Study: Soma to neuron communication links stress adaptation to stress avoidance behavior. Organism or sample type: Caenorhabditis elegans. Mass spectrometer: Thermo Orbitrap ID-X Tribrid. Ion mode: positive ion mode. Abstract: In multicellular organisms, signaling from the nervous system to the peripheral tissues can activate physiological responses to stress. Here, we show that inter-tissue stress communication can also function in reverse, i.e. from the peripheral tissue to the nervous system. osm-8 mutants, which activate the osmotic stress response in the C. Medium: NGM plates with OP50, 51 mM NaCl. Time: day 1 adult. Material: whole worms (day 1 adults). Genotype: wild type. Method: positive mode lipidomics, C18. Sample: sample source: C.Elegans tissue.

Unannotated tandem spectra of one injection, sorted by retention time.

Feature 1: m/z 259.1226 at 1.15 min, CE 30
123.1166 (4), 189.0488 (6), 203.0637 (100), 204.0721 (6), 259.1239 (13)

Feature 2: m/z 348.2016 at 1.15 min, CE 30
60.7825 (52), 60.8218 (51), 65.8592 (55), 71.9508 (56), 98.4769 (54), 125.8004 (61), 169.0855 (100)

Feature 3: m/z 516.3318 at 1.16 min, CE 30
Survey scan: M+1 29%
102.1275 (100)

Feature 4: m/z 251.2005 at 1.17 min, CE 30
57.0831 (41), 71.0684 (49), 81.0701 (100), 82.0730 (66), 102.8577 (42), 109.1014 (55), 121.1009 (63), 233.1889 (45), 251.2038 (75)

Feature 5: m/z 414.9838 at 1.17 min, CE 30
119.0855 (100)

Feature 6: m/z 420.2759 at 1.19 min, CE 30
58.0651 (40), 120.0888 (30), 123.1169 (90), 144.0387 (27), 202.1080 (80), 216.1230 (87), 284.1854 (32), 312.7150 (100), 313.2178 (61), 368.7063 (32), 420.2770 (31)

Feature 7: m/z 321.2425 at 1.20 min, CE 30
56.4675 (65), 109.1014 (68), 135.0813 (100)

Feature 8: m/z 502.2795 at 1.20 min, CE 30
72.0807 (4), 88.1120 (100), 89.1072 (5)

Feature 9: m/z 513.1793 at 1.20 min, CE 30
99.0916 (21), 100.1119 (45), 102.0912 (53), 124.9916 (48), 169.0184 (20), 185.0123 (50), 233.0502 (36), 233.7504 (20), 259.0641 (58), 453.1607 (61), 513.1773 (100)

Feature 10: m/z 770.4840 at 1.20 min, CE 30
184.0737 (49), 226.1925 (25), 356.2809 (100), 437.1978 (47)

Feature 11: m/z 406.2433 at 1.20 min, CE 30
51.7909 (92), 51.8678 (94), 70.3049 (92), 77.7988 (81), 168.6573 (100)

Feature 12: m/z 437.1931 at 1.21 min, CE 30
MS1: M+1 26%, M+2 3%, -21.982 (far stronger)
303.1213 (1), 437.1932 (100)

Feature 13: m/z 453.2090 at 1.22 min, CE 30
102.9878 (35), 192.0006 (34), 283.1167 (100), 418.6802 (35), 424.5107 (35)

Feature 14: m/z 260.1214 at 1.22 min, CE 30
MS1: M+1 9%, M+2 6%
64.9886 (11), 79.9289 (12), 85.8707 (11), 126.1613 (13), 129.1031 (11), 205.0585 (100), 257.0866 (13)

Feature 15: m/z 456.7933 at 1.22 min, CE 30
90.0093 (29), 119.0856 (100), 123.1174 (52), 190.7990 (31), 246.1342 (42), 446.2452 (39)

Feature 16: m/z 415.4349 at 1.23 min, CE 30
119.0854 (100), 120.0887 (6)

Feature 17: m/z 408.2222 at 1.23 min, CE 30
53.0415 (75), 88.1126 (86), 89.0593 (90), 351.6618 (100), 361.1066 (85)

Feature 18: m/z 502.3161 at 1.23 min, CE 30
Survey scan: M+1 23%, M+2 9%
72.0805 (3), 88.1119 (100), 89.1071 (4)

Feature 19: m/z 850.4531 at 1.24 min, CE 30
437.1934 (100)

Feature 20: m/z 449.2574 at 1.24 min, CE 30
51.2281 (17), 55.8450 (18), 72.3772 (20), 76.2240 (19), 77.4737 (18), 95.9688 (22), 112.2957 (22), 113.0592 (100), 114.0634 (43), 146.5693 (23)

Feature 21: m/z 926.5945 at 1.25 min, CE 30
104.0055 (6), 166.1586 (8), 184.0746 (9), 184.1698 (20), 216.1233 (12), 260.1512 (7), 414.9215 (7), 426.8209 (6), 513.1784 (17), 926.5932 (100)

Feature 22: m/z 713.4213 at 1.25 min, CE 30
123.1167 (26), 176.9898 (10), 184.0739 (19), 216.1225 (100), 298.2027 (33), 437.1942 (18), 499.2992 (19), 713.4214 (43)

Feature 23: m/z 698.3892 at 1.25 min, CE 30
81.0446 (67), 100.0378 (82), 184.0742 (100), 598.3019 (100)

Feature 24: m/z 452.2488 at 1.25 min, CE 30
59.6192 (65), 68.6692 (75), 165.9487 (70), 280.2640 (100)

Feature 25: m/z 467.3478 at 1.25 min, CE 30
58.0726 (71), 88.1122 (85), 102.8977 (75), 118.8857 (84), 133.0855 (79), 184.1712 (66), 185.1720 (73), 258.0689 (70), 386.2750 (100)

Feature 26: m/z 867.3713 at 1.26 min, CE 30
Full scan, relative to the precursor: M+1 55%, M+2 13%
184.0738 (6), 341.3251 (3), 437.1981 (8), 453.0877 (3), 453.1669 (100), 454.1756 (5), 647.0182 (3), 815.2792 (4)

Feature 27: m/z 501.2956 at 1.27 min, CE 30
87.0915 (23), 88.1119 (100)

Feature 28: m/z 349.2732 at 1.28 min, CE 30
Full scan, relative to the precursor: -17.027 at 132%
67.4617 (98), 99.7298 (81), 314.6995 (100)

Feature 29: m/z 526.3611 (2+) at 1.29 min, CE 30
123.1166 (16), 128.1069 (6), 144.1025 (4), 184.1696 (7), 189.1490 (4), 202.1077 (14), 284.1848 (10), 302.1966 (7), 334.7273 (11), 335.2293 (5), 375.7668 (16), 376.2668 (8), 385.2693 (12), 467.3489 (4), 485.2821 (6), 526.3605 (100), 567.3607 (6), 585.3742 (6), 668.4523 (5), 868.5543 (47), 869.5521 (27), 870.5515 (6)

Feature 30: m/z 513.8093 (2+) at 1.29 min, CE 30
119.0850 (100), 123.1171 (61), 184.0728 (96), 216.1232 (70), 225.8773 (19), 233.0397 (19), 334.7288 (53), 453.1625 (23), 513.8099 (72), 843.4470 (25)

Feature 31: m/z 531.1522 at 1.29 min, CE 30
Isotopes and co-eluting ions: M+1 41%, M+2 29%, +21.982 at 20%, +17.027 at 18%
59.0603 (33), 87.0577 (27), 116.1070 (76), 119.0852 (45), 123.0796 (35), 138.1289 (35), 140.0224 (33), 170.1543 (100), 209.0109 (66), 253.2401 (29), 263.0049 (28), 337.0569 (36), 423.3236 (38), 469.1200 (62), 471.1310 (65)

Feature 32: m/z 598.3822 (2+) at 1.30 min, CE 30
155.1928 (12), 184.1693 (29), 191.3659 (12), 202.1082 (20), 216.1211 (15), 257.2633 (12), 385.2734 (14), 406.7454 (11), 442.3022 (12), 447.7897 (23), 548.3438 (17), 548.8451 (17), 598.3812 (100), 966.8602 (14), 1012.5965 (24), 1013.6006 (17)

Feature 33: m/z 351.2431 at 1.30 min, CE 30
53.0332 (33), 102.0913 (100), 109.1009 (36), 123.0796 (40), 123.1167 (71), 141.8917 (31), 176.9786 (26), 193.1388 (33), 202.1081 (43), 270.9960 (31)

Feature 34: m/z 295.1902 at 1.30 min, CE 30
62.0858 (17), 123.0803 (20), 133.0645 (100), 149.8992 (19)

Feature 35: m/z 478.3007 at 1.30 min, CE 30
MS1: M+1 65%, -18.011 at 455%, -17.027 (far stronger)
80.8888 (73), 90.0678 (67), 99.0440 (96), 119.0852 (100), 364.7998 (65)

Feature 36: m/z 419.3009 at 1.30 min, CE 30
52.5101 (44), 59.0606 (52), 61.3451 (51), 74.1482 (52), 74.8023 (45), 88.1117 (48), 95.5178 (41), 176.6210 (45), 419.3024 (100)

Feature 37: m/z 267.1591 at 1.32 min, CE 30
81.0691 (86), 85.0662 (62), 112.1283 (69), 123.0806 (100), 249.1859 (87), 267.1566 (95)

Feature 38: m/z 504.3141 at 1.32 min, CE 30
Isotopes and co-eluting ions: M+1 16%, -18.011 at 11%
72.0807 (80), 88.1120 (77), 89.1071 (82), 102.0913 (57), 113.0593 (100), 222.0002 (40)

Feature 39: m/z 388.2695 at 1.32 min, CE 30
88.1119 (31), 107.0362 (8), 114.9206 (6), 165.0905 (7), 169.0876 (7), 175.0162 (24), 176.0190 (10), 184.1690 (47), 270.3283 (8), 331.1300 (28), 332.1341 (100), 333.1331 (7)

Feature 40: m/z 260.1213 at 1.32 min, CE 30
71.0513 (47), 104.8550 (43), 123.0803 (41), 167.0656 (41), 203.0646 (100), 231.7360 (48)

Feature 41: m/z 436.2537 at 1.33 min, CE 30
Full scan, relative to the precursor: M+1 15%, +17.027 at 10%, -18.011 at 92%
54.2674 (82), 58.8719 (79), 70.6690 (83), 113.0591 (100), 187.1807 (83), 362.1100 (90)

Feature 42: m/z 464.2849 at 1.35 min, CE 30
88.1118 (100), 97.0648 (57), 123.0799 (65), 154.1324 (48), 171.8850 (52), 216.1229 (87), 236.9141 (54), 417.8180 (52)

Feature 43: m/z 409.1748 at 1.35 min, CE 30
109.1009 (7), 123.1169 (9), 145.8791 (6), 409.1738 (100)

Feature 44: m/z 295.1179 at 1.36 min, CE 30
83.8830 (21), 95.0855 (30), 111.0799 (21), 123.0803 (26), 123.1173 (33), 127.0756 (22), 149.1327 (26), 191.2386 (22), 195.1391 (28), 277.2185 (34), 295.1139 (100)

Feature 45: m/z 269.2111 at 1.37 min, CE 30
95.0857 (70), 108.1441 (63), 109.1009 (100), 121.1006 (70), 123.0806 (93), 123.1166 (65), 125.0959 (67), 165.0906 (62), 251.2022 (75), 269.2137 (65)

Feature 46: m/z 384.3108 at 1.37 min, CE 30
88.1120 (100), 102.0909 (52), 102.1275 (58), 119.0854 (98), 223.0030 (41), 366.0244 (42), 384.3129 (80)

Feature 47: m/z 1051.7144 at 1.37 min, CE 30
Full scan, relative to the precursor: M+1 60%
116.8584 (6), 325.0089 (6), 385.2703 (19), 467.3476 (11), 566.0718 (7), 668.4489 (16), 750.5346 (7), 868.5619 (14), 881.1312 (6), 1051.7164 (100)

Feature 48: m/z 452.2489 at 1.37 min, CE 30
63.6284 (76), 66.6017 (86), 99.0442 (96), 143.6505 (70), 217.0966 (85), 228.5139 (100), 340.7520 (74)

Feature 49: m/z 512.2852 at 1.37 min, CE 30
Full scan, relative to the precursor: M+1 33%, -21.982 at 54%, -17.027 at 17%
62.9978 (51), 88.1118 (59), 89.0599 (100), 125.0806 (55), 135.1008 (54), 326.1817 (49)

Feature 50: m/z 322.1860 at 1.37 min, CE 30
71.9719 (100), 155.8163 (82), 289.2415 (84), 316.1831 (85)

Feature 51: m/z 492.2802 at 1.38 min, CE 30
59.0604 (100), 72.9518 (47), 88.1121 (93), 98.1025 (51), 211.9128 (56), 274.0240 (49), 363.1707 (51), 451.4065 (49)

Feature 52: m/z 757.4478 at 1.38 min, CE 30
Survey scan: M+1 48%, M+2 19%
159.0655 (18), 184.0730 (11), 216.1233 (100), 298.2030 (24), 543.3307 (10), 556.6316 (9), 757.4480 (60)

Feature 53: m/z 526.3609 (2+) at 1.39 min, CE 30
123.1167 (19), 128.1063 (4), 133.0861 (5), 180.9688 (4), 184.1698 (6), 189.1490 (15), 202.1077 (8), 284.1860 (7), 327.2007 (4), 334.7266 (10), 347.2067 (4), 375.7671 (21), 376.2675 (11), 385.2713 (10), 467.3423 (4), 468.3574 (3), 485.2842 (5), 526.3619 (100), 567.3622 (5), 585.3747 (7), 868.5519 (40), 869.5527 (20)

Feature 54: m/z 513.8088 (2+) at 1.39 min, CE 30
113.1720 (13), 119.0850 (14), 123.1166 (54), 139.9632 (14), 159.0644 (22), 161.1346 (14), 202.1089 (28), 216.1243 (37), 281.0100 (14), 306.1997 (38), 334.7273 (28), 335.2295 (13), 356.7056 (22), 357.2050 (14), 360.1678 (18), 406.7489 (44), 463.7622 (21), 513.8085 (100), 585.3775 (18), 636.5555 (18), 729.4205 (22), 971.1608 (15)

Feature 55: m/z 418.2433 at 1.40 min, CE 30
80.8795 (44), 88.1118 (100), 90.0052 (41), 97.0645 (43), 119.0857 (86), 120.0891 (46), 217.9281 (40), 300.9452 (40)

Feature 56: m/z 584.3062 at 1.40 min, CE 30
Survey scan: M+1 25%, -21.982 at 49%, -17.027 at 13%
78.0450 (80), 89.0591 (100), 97.0647 (77), 117.0068 (81), 123.1172 (97), 197.0966 (82), 320.3547 (82), 571.2113 (80)

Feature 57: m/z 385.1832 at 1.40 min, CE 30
51.0065 (44), 88.1122 (100), 97.0641 (63), 109.0646 (53), 119.0848 (85), 123.0417 (54), 123.1166 (65), 137.0573 (60), 207.8482 (47)

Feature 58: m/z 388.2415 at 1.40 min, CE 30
51.9676 (4), 64.0578 (3), 88.1118 (18), 113.0593 (3), 184.1694 (100), 231.0960 (4), 332.1342 (8), 388.2427 (4)

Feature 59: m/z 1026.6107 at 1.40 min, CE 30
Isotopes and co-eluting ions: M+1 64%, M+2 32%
115.9250 (10), 123.1167 (19), 184.1703 (32), 216.1239 (30), 298.2021 (10), 429.2245 (13), 467.3448 (10), 499.2969 (15), 529.3140 (10), 725.4233 (11), 1026.6165 (100)

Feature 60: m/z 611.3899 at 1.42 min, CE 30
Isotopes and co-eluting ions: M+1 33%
116.9116 (7), 166.1605 (9), 202.1079 (9), 529.3078 (38), 611.3913 (100)
